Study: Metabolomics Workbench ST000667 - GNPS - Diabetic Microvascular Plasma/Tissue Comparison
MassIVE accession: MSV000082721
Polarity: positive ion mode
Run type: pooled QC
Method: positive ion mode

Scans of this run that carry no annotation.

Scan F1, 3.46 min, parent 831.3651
{picco 116.967: 2, picco 195.035: 40, picco 619.004: 4, picco 637.338: 16, picco 813.045: 2, picco 831.356: 100}

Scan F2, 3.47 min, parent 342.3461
{picco 59.063: 100, picco 117.017: 5, picco 180.981: 4, picco 284.296: 17, picco 325.311: 6}

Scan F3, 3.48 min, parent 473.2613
{picco 59.063: 27, picco 59.069: 6, picco 134.975: 4, picco 195.036: 79, picco 237.079: 17, picco 279.093: 22, picco 324.925: 3, picco 368.946: 7, picco 383.156: 11, picco 390.970: 11, picco 428.945: 4, picco 473.262: 100}

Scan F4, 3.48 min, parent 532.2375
{picco 119.086: 76, picco 120.093: 11, picco 133.066: 12, picco 161.095: 100, picco 185.099: 17, picco 268.987: 9, picco 295.111: 27, picco 355.055: 11, picco 355.079: 11, picco 356.072: 32, picco 357.065: 11, picco 358.072: 19, picco 369.338: 24, picco 425.157: 14, picco 425.168: 24, picco 471.815: 16, picco 489.294: 21, picco 532.232: 56}

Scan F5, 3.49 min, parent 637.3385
{picco 353.189: 14, picco 385.953: 29, picco 393.084: 14, picco 403.959: 14, picco 446.965: 15, picco 447.965: 32, picco 462.994: 14, picco 464.000: 65, picco 465.981: 16, picco 525.013: 17, picco 526.012: 100, picco 541.045: 13, picco 542.044: 68, picco 544.029: 14, picco 581.250: 42, picco 581.279: 12, picco 602.086: 21, picco 628.951: 12}

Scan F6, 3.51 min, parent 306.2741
{picco 73.066: 11, picco 79.056: 9, picco 112.094: 10, picco 113.062: 13, picco 219.173: 14, picco 219.184: 21, picco 306.278: 100}

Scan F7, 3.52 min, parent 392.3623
{picco 59.062: 100, picco 98.973: 4, picco 149.022: 49, picco 150.027: 21, picco 167.031: 6, picco 168.039: 6, picco 256.264: 5, picco 271.942: 19, picco 280.164: 5, picco 289.950: 15, picco 392.362: 38}

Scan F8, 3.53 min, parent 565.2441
{picco 116.968: 4, picco 195.035: 39, picco 223.048: 7, picco 267.002: 12, picco 267.997: 17, picco 286.012: 8, picco 329.006: 16, picco 355.072: 37, picco 356.070: 100, picco 371.054: 41, picco 453.120: 7, picco 509.182: 10, picco 530.175: 97, picco 532.148: 7, picco 548.184: 50, picco 565.244: 31}

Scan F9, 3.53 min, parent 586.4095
{picco 73.049: 8, picco 119.085: 8, picco 135.062: 10, picco 195.035: 7, picco 273.257: 6, picco 281.139: 10, picco 400.983: 18, picco 435.310: 5, picco 458.971: 16, picco 462.982: 6, picco 474.996: 100, picco 491.037: 70, picco 551.068: 65, picco 551.167: 5, picco 569.055: 10, picco 569.080: 16, picco 569.378: 51, picco 586.403: 14}

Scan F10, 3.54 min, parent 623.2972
{picco 59.063: 16, picco 371.045: 5, picco 588.155: 1, picco 623.300: 100}

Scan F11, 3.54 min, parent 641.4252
{picco 195.038: 9, picco 219.173: 100, picco 341.027: 5, picco 344.014: 5, picco 371.062: 14, picco 381.129: 10, picco 382.139: 10, picco 383.157: 6, picco 384.127: 15, picco 401.159: 5, picco 432.090: 5, picco 458.150: 5, picco 546.023: 6, picco 590.169: 9, picco 606.187: 46, picco 606.217: 16, picco 624.188: 4, picco 641.430: 13}

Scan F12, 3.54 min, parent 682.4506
{picco 59.063: 26, picco 119.085: 9, picco 133.062: 6, picco 161.092: 25, picco 203.103: 11, picco 237.166: 16, picco 266.994: 4, picco 279.122: 27, picco 307.120: 19, picco 411.180: 5, picco 531.275: 28, picco 609.274: 7, picco 647.203: 27, picco 664.466: 21, picco 665.331: 100, picco 665.355: 14}

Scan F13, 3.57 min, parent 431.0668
{picco 73.049: 12, picco 195.035: 21, picco 237.085: 17, picco 324.958: 5, picco 326.965: 79, picco 344.974: 35, picco 372.973: 5, picco 415.034: 100, picco 431.071: 30}

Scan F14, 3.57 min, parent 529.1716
{picco 73.050: 6, picco 135.063: 4, picco 320.913: 4, picco 326.961: 7, picco 327.966: 13, picco 328.962: 32, picco 329.962: 43, picco 345.979: 5, picco 346.962: 7, picco 347.968: 10, picco 355.066: 24, picco 416.048: 5, picco 417.037: 27, picco 418.035: 100, picco 433.069: 12, picco 434.060: 23, picco 434.077: 9, picco 494.100: 10}

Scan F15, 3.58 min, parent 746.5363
{picco 59.063: 4, picco 177.089: 22, picco 177.103: 5, picco 343.012: 6, picco 430.074: 2, picco 729.148: 6, picco 729.306: 12, picco 729.326: 4, picco 746.543: 100}

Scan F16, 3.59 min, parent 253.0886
{picco 59.063: 31, picco 88.937: 4, picco 114.953: 4, picco 116.968: 76, picco 134.977: 7, picco 195.036: 100, picco 253.089: 9}

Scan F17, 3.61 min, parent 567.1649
{picco 59.062: 84, picco 59.071: 28, picco 161.094: 47, picco 266.997: 24, picco 268.002: 36, picco 286.001: 25, picco 400.917: 15, picco 460.141: 32, picco 506.944: 17, picco 532.177: 100, picco 550.184: 69}

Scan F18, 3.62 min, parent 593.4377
{picco 59.062: 2, picco 73.035: 2, picco 89.057: 5, picco 133.083: 3, picco 133.095: 3, picco 177.117: 2, picco 184.074: 2, picco 195.039: 13, picco 265.165: 5, picco 356.066: 3, picco 420.026: 5, picco 481.050: 2, picco 488.990: 8, picco 575.127: 3, picco 576.353: 25, picco 576.421: 5, picco 584.929: 28, picco 593.440: 100}

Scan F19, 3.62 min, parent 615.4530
{picco 281.047: 25, picco 282.046: 13, picco 326.961: 13, picco 341.014: 10, picco 355.070: 16, picco 356.077: 33, picco 400.994: 11, picco 401.986: 41, picco 416.031: 37, picco 432.080: 10, picco 476.002: 14, picco 490.052: 20, picco 506.082: 47, picco 555.250: 15, picco 564.077: 25, picco 580.108: 100, picco 598.115: 61, picco 615.448: 26}

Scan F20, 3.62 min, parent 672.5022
{picco 227.127: 16, picco 357.062: 5, picco 381.219: 9, picco 381.239: 6, picco 399.229: 28, picco 399.252: 17, picco 400.991: 6, picco 467.371: 12, picco 483.366: 32, picco 577.097: 7, picco 612.090: 9, picco 637.168: 25, picco 637.212: 7, picco 637.462: 47, picco 655.323: 7, picco 655.355: 11, picco 655.486: 15, picco 672.509: 100}

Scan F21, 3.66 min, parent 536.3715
{picco 147.066: 2, picco 281.049: 17, picco 299.060: 8, picco 326.972: 6, picco 341.014: 9, picco 364.358: 7, picco 395.351: 39, picco 399.053: 4, picco 415.035: 4, picco 415.955: 2, picco 475.323: 2, picco 501.167: 2, picco 503.093: 2, picco 518.340: 6, picco 518.362: 9, picco 519.126: 9, picco 519.244: 2, picco 536.368: 100}

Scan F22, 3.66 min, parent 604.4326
{picco 171.112: 1, picco 184.075: 11, picco 215.144: 2, picco 263.172: 2, picco 266.992: 1, picco 281.048: 3, picco 341.046: 1, picco 355.072: 13, picco 491.045: 2, picco 491.110: 2, picco 497.068: 2, picco 497.126: 3, picco 529.131: 2, picco 569.105: 6, picco 569.154: 2, picco 586.419: 8, picco 587.313: 2, picco 604.426: 100}

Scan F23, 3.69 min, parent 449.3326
{picco 59.063: 70, picco 195.034: 18, picco 207.032: 7, picco 212.974: 11, picco 222.881: 13, picco 256.962: 6, picco 283.018: 7, picco 326.984: 11, picco 341.010: 9, picco 342.007: 15, picco 343.014: 58, picco 343.062: 9, picco 361.022: 31, picco 388.948: 23, picco 431.005: 6, picco 431.083: 100, picco 431.109: 12, picco 449.336: 53}

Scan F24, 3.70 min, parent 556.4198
{picco 133.065: 8, picco 177.090: 66, picco 225.059: 7, picco 266.994: 5, picco 268.997: 4, picco 283.050: 6, picco 299.077: 4, picco 355.070: 11, picco 356.064: 8, picco 357.066: 29, picco 371.100: 16, picco 371.213: 16, picco 372.093: 6, picco 373.100: 43, picco 431.084: 7, picco 521.145: 8, picco 539.401: 4, picco 556.420: 100}

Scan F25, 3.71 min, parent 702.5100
{picco 133.063: 3, picco 177.090: 13, picco 177.126: 5, picco 341.017: 4, picco 355.069: 6, picco 371.106: 12, picco 415.029: 8, picco 417.052: 3, picco 489.047: 3, picco 505.082: 5, picco 509.094: 3, picco 582.268: 4, picco 640.205: 4, picco 640.230: 4, picco 661.296: 6, picco 667.181: 12, picco 685.280: 3, picco 702.512: 100}

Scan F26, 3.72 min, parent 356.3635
{picco 59.063: 100, picco 249.182: 6, picco 298.310: 14, picco 356.361: 27}

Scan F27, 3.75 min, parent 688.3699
{picco 105.068: 14, picco 285.168: 19, picco 326.964: 8, picco 355.065: 10, picco 395.200: 11, picco 413.205: 8, picco 431.223: 40, picco 431.246: 8, picco 475.005: 8, picco 489.052: 16, picco 505.092: 31, picco 511.237: 9, picco 549.279: 8, picco 551.282: 75, picco 579.099: 9, picco 653.122: 38, picco 671.331: 100, picco 688.370: 97}

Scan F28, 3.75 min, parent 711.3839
{picco 59.064: 10, picco 135.063: 24, picco 136.064: 8, picco 197.077: 8, picco 526.009: 6, picco 537.021: 16, picco 538.016: 100, picco 599.019: 5, picco 599.034: 5, picco 600.030: 44, picco 616.058: 37, picco 676.092: 13, picco 694.119: 5}

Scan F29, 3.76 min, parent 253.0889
{picco 59.063: 40, picco 114.953: 5, picco 116.968: 87, picco 134.978: 8, picco 195.036: 100, picco 253.088: 9}

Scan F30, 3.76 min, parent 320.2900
{picco 69.084: 5, picco 98.974: 14, picco 158.996: 35, picco 159.033: 11, picco 200.019: 4, picco 215.168: 4, picco 219.021: 4, picco 219.047: 17, picco 303.239: 25, picco 320.287: 100}

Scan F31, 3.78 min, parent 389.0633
{picco 116.968: 30, picco 134.978: 7, picco 195.035: 100, picco 371.052: 20, picco 389.063: 5}

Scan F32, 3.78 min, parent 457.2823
{picco 232.987: 13, picco 246.098: 20, picco 256.957: 19, picco 274.970: 16, picco 289.095: 29, picco 314.984: 29, picco 323.225: 33, picco 323.237: 15, picco 337.240: 38, picco 345.136: 16, picco 345.163: 25, picco 396.986: 22, picco 397.006: 12, picco 397.265: 13, picco 401.220: 54, picco 401.240: 11, picco 440.274: 7, picco 457.285: 100}

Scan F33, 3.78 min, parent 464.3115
{picco 73.046: 5, picco 181.026: 18, picco 223.061: 16, picco 225.045: 4, picco 267.279: 5, picco 341.016: 60, picco 341.036: 14, picco 357.049: 13, picco 359.041: 12, picco 361.978: 6, picco 423.369: 8, picco 429.084: 100, picco 441.334: 4, picco 447.082: 12, picco 447.107: 19, picco 447.286: 84, picco 447.325: 4, picco 464.309: 36}

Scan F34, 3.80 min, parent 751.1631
{picco 59.063: 25, picco 454.841: 2, picco 542.902: 7, picco 691.065: 5, picco 751.161: 100}

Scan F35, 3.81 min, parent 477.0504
{picco 75.031: 3, picco 135.062: 27, picco 326.968: 20, picco 344.975: 2, picco 388.977: 6, picco 407.006: 1, picco 477.053: 100}

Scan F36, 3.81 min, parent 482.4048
{picco 89.062: 18, picco 133.087: 20, picco 135.067: 17, picco 177.112: 7, picco 283.177: 100, picco 406.014: 5, picco 441.336: 5, picco 465.490: 5, picco 482.400: 66}

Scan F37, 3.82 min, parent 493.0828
{picco 135.061: 45, picco 135.074: 8, picco 239.008: 34, picco 251.049: 22, picco 326.965: 88, picco 342.004: 20, picco 388.976: 65, picco 475.294: 12, picco 477.047: 100, picco 477.078: 6}

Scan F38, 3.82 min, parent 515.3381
{picco 59.062: 9, picco 254.997: 2, picco 515.334: 100}

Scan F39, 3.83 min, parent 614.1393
{picco 73.049: 9, picco 207.032: 7, picco 223.067: 17, picco 266.996: 21, picco 281.047: 34, picco 285.015: 8, picco 341.023: 22, picco 355.069: 100, picco 371.097: 22, picco 400.978: 7, picco 415.033: 23, picco 489.044: 38, picco 505.083: 13, picco 507.073: 8, picco 563.068: 45, picco 579.114: 74, picco 597.100: 9, picco 597.130: 46}

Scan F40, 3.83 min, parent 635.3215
{picco 59.063: 6, picco 163.109: 4, picco 217.015: 4, picco 219.169: 12, picco 341.012: 10, picco 467.123: 6, picco 523.202: 23, picco 579.259: 24, picco 579.286: 5, picco 635.321: 100}

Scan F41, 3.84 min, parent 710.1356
{picco 135.062: 37, picco 197.076: 17, picco 425.308: 5, picco 446.985: 7, picco 462.995: 8, picco 536.952: 5, picco 537.015: 100, picco 587.026: 7, picco 598.981: 27, picco 599.030: 32, picco 615.069: 28, picco 675.049: 5, picco 675.097: 38, picco 693.114: 9, picco 710.144: 32}

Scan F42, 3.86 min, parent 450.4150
{picco 207.031: 10, picco 209.008: 8, picco 209.048: 13, picco 223.061: 16, picco 252.983: 13, picco 266.999: 30, picco 267.031: 14, picco 268.986: 5, picco 281.047: 48, picco 285.008: 6, picco 299.059: 12, picco 341.054: 100, picco 343.069: 18, picco 347.315: 35, picco 357.059: 9, picco 389.339: 7, picco 415.234: 7, picco 433.152: 13}

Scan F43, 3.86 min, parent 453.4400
{picco 59.063: 27, picco 133.086: 14, picco 217.017: 9, picco 217.103: 13, picco 239.149: 7, picco 259.063: 12, picco 259.075: 22, picco 259.146: 5, picco 287.000: 5, picco 342.062: 17, picco 417.303: 18, picco 453.441: 100}

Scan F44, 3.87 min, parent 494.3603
{picco 84.087: 3, picco 136.067: 4, picco 322.347: 43, picco 340.357: 21, picco 355.081: 2, picco 372.261: 2, picco 374.273: 26, picco 392.276: 6, picco 420.324: 4, picco 431.102: 3, picco 434.291: 47, picco 435.285: 4, picco 464.178: 7, picco 476.347: 9, picco 494.355: 100}

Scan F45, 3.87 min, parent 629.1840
{picco 59.063: 35, picco 223.066: 14, picco 267.007: 4, picco 281.047: 4, picco 299.066: 7, picco 341.021: 5, picco 355.074: 6, picco 356.062: 5, picco 356.075: 17, picco 371.098: 17, picco 371.121: 5, picco 372.098: 27, picco 418.032: 5, picco 430.093: 16, picco 432.089: 6, picco 446.121: 18, picco 534.103: 6, picco 629.193: 100}

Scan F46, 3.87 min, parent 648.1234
{picco 73.048: 6, picco 135.062: 24, picco 197.079: 7, picco 400.986: 6, picco 462.998: 27, picco 475.002: 100, picco 493.018: 6, picco 525.012: 6, picco 537.017: 60, picco 553.051: 36, picco 613.086: 48, picco 631.098: 12, picco 648.119: 30}

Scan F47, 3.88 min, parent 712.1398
{picco 135.063: 23, picco 136.063: 6, picco 197.078: 12, picco 215.090: 5, picco 522.982: 7, picco 526.009: 7, picco 527.012: 28, picco 537.015: 9, picco 537.973: 5, picco 538.018: 38, picco 539.012: 100, picco 600.029: 10, picco 601.032: 67, picco 616.064: 6, picco 617.044: 6, picco 617.064: 41, picco 677.094: 61, picco 695.106: 12}

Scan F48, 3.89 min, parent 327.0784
{picco 51.028: 3, picco 77.039: 3, picco 98.983: 8, picco 152.061: 17, picco 153.070: 4, picco 153.086: 4, picco 162.925: 3, picco 174.996: 2, picco 180.950: 1, picco 202.923: 5, picco 204.943: 2, picco 215.017: 1, picco 215.032: 7, picco 228.093: 10, picco 229.097: 1, picco 251.050: 4, picco 266.990: 7, picco 327.082: 100}

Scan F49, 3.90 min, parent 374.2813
{picco 59.067: 2, picco 180.975: 7, picco 187.921: 15, picco 357.109: 41, picco 357.264: 10, picco 358.055: 8, picco 374.281: 100}

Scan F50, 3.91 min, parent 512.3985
{picco 89.062: 2, picco 133.065: 5, picco 133.086: 13, picco 177.089: 34, picco 327.195: 10, picco 327.209: 8, picco 364.041: 6, picco 400.982: 6, picco 402.973: 6, picco 402.994: 8, picco 474.158: 6, picco 477.185: 4, picco 512.399: 100}

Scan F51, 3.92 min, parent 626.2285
{picco 73.048: 3, picco 161.094: 33, picco 281.050: 15, picco 328.947: 7, picco 341.016: 62, picco 341.050: 39, picco 355.064: 29, picco 400.986: 11, picco 429.089: 67, picco 429.114: 8, picco 431.088: 13, picco 431.109: 13, picco 445.116: 5, picco 449.101: 24, picco 519.144: 12, picco 531.078: 9, picco 591.187: 25, picco 626.227: 100}

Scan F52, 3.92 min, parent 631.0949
{picco 223.064: 26, picco 224.063: 21, picco 225.060: 20, picco 282.052: 22, picco 283.050: 20, picco 343.012: 21, picco 355.068: 37, picco 356.070: 79, picco 357.066: 100, picco 358.064: 98, picco 371.100: 42, picco 372.100: 73, picco 373.098: 90, picco 374.099: 90, picco 432.085: 26, picco 447.116: 23, picco 448.120: 38, picco 596.149: 19}

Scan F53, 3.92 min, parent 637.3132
{picco 59.064: 7, picco 59.072: 3, picco 195.038: 4, picco 337.016: 8, picco 371.096: 3, picco 456.926: 6, picco 456.941: 6, picco 512.928: 6, picco 525.172: 6, picco 581.238: 55, picco 637.310: 100}

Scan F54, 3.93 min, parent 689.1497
{picco 59.062: 32, picco 341.013: 50, picco 355.067: 25, picco 356.072: 12, picco 400.984: 13, picco 401.990: 49, picco 415.040: 37, picco 474.998: 37, picco 476.007: 21, picco 490.049: 30, picco 505.072: 38, picco 506.087: 35, picco 564.078: 13, picco 580.109: 12, picco 654.103: 55, picco 654.132: 32, picco 672.132: 33, picco 689.143: 100}

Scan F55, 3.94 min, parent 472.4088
{picco 59.063: 36, picco 411.959: 18, picco 434.305: 9, picco 455.298: 15, picco 472.409: 100}

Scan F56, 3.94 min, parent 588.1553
{picco 135.062: 33, picco 197.079: 5, picco 326.966: 44, picco 344.972: 10, picco 388.983: 11, picco 403.037: 13, picco 415.036: 31, picco 465.049: 20, picco 477.051: 100, picco 481.077: 19, picco 493.082: 22, picco 553.112: 8, picco 588.150: 38}

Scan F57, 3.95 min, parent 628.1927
{picco 207.032: 8, picco 223.064: 51, picco 225.042: 5, picco 241.074: 6, picco 266.998: 23, picco 281.050: 30, picco 285.009: 9, picco 297.082: 17, picco 299.061: 7, picco 341.017: 29, picco 355.068: 100, picco 359.027: 7, picco 371.099: 84, picco 429.087: 30, picco 445.118: 40, picco 593.154: 13, picco 611.163: 9, picco 628.189: 28}

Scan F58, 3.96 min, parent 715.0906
{picco 467.102: 13, picco 541.129: 7, picco 541.991: 3, picco 542.023: 4, picco 590.837: 5, picco 615.140: 7, picco 633.158: 10, picco 655.129: 74, picco 715.090: 100}

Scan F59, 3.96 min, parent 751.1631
{picco 59.064: 22, picco 139.122: 1, picco 416.023: 5, picco 458.067: 1, picco 460.855: 3, picco 478.052: 12, picco 582.826: 4, picco 620.005: 6, picco 628.871: 3, picco 638.057: 3, picco 671.087: 10, picco 674.074: 5, picco 734.279: 7, picco 751.161: 100}

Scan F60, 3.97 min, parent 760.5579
{picco 89.060: 2, picco 177.089: 12, picco 184.072: 3, picco 219.174: 2, picco 283.066: 2, picco 343.009: 3, picco 523.135: 7, picco 547.322: 2, picco 633.146: 2, picco 634.142: 7, picco 648.998: 2, picco 656.146: 6, picco 700.373: 3, picco 725.232: 4, picco 742.578: 2, picco 743.243: 2, picco 743.448: 2, picco 760.553: 100}

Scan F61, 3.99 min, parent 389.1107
{picco 116.968: 36, picco 134.979: 5, picco 195.036: 100, picco 371.053: 27}

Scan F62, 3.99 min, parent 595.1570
{picco 221.087: 11, picco 223.094: 4, picco 267.004: 13, picco 268.996: 20, picco 270.976: 8, picco 281.052: 17, picco 283.047: 6, picco 285.007: 5, picco 355.052: 5, picco 355.073: 34, picco 356.070: 24, picco 357.068: 100, picco 371.096: 7, picco 373.110: 5, picco 402.980: 19, picco 444.946: 8, picco 579.129: 15, picco 595.159: 12}

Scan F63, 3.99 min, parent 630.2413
{picco 223.064: 41, picco 225.061: 24, picco 267.000: 18, picco 268.997: 18, picco 281.052: 21, picco 283.050: 19, picco 341.019: 15, picco 343.016: 22, picco 355.070: 68, picco 356.071: 48, picco 357.068: 100, picco 371.101: 61, picco 372.102: 45, picco 373.099: 83, picco 431.087: 27, picco 445.119: 14, picco 447.118: 42, picco 595.155: 17}

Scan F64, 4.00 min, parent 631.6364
{picco 223.064: 29, picco 224.065: 26, picco 225.062: 22, picco 268.996: 22, picco 282.051: 22, picco 283.050: 23, picco 343.016: 19, picco 355.070: 40, picco 356.070: 79, picco 357.068: 95, picco 358.068: 96, picco 371.100: 36, picco 372.102: 74, picco 373.099: 89, picco 374.100: 100, picco 432.088: 28, picco 447.119: 23, picco 448.117: 44}

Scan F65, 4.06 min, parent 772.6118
{picco 89.061: 1, picco 133.087: 2, picco 177.113: 1, picco 184.073: 5, picco 201.127: 1, picco 341.338: 1, picco 355.071: 1, picco 503.306: 1, picco 597.988: 1, picco 598.986: 2, picco 599.034: 1, picco 631.490: 1, picco 660.995: 2, picco 661.041: 1, picco 677.028: 1, picco 737.186: 1, picco 755.583: 11, picco 772.608: 100}

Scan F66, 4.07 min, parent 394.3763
{picco 59.063: 100, picco 133.087: 7, picco 149.023: 8, picco 150.024: 6, picco 151.029: 12, picco 167.038: 7, picco 169.034: 7, picco 195.124: 16, picco 293.002: 7, picco 311.008: 4, picco 377.328: 21, picco 394.376: 33}

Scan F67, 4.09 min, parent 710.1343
{picco 135.062: 34, picco 197.077: 18, picco 463.004: 6, picco 525.012: 8, picco 537.016: 100, picco 555.023: 6, picco 599.034: 74, picco 615.064: 31, picco 675.095: 19, picco 710.135: 71}

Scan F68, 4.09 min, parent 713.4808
{picco 135.062: 35, picco 136.066: 10, picco 137.060: 7, picco 163.112: 15, picco 197.079: 17, picco 198.082: 9, picco 219.174: 38, picco 465.993: 11, picco 472.205: 19, picco 528.260: 39, picco 539.021: 42, picco 540.015: 100, picco 558.035: 11, picco 601.030: 28, picco 602.032: 80, picco 618.062: 50, picco 678.110: 22, picco 713.482: 80}

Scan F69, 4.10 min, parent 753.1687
{picco 59.063: 20, picco 59.073: 6, picco 587.073: 3, picco 646.820: 4, picco 693.128: 5, picco 709.185: 2, picco 753.162: 100}

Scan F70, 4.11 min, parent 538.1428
{picco 207.032: 33, picco 209.011: 5, picco 223.063: 88, picco 225.043: 18, picco 281.051: 100, picco 297.082: 21, picco 299.062: 36, picco 415.036: 5, picco 503.106: 10, picco 521.116: 28, picco 538.143: 18}

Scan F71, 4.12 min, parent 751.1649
{picco 59.063: 20, picco 73.048: 1, picco 184.072: 3, picco 341.017: 1, picco 413.264: 5, picco 638.106: 15, picco 716.088: 3, picco 751.157: 100}

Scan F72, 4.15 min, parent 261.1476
{picco 98.974: 100, picco 99.977: 35, picco 101.007: 10, picco 116.986: 13, picco 139.998: 17, picco 140.012: 17, picco 140.963: 32, picco 158.999: 73, picco 159.034: 23, picco 159.964: 23, picco 160.001: 12, picco 160.035: 23, picco 178.006: 10, picco 180.978: 13, picco 201.013: 7, picco 201.048: 44, picco 201.066: 10, picco 220.049: 11}

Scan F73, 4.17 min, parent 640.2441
{picco 161.096: 50, picco 267.002: 8, picco 281.052: 21, picco 297.084: 12, picco 299.065: 11, picco 341.019: 12, picco 355.067: 100, picco 373.081: 26, picco 429.085: 84, picco 429.129: 5, picco 445.119: 32, picco 463.118: 16, picco 463.138: 11, picco 605.168: 19, picco 623.168: 6, picco 640.240: 72}

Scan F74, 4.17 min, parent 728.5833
{picco 59.063: 3, picco 149.027: 2, picco 157.102: 2, picco 161.091: 1, picco 171.111: 1, picco 203.106: 2, picco 281.049: 2, picco 400.982: 2, picco 431.082: 4, picco 455.191: 9, picco 521.298: 3, picco 527.242: 2, picco 624.393: 4, picco 667.545: 1, picco 711.565: 12, picco 728.583: 100}
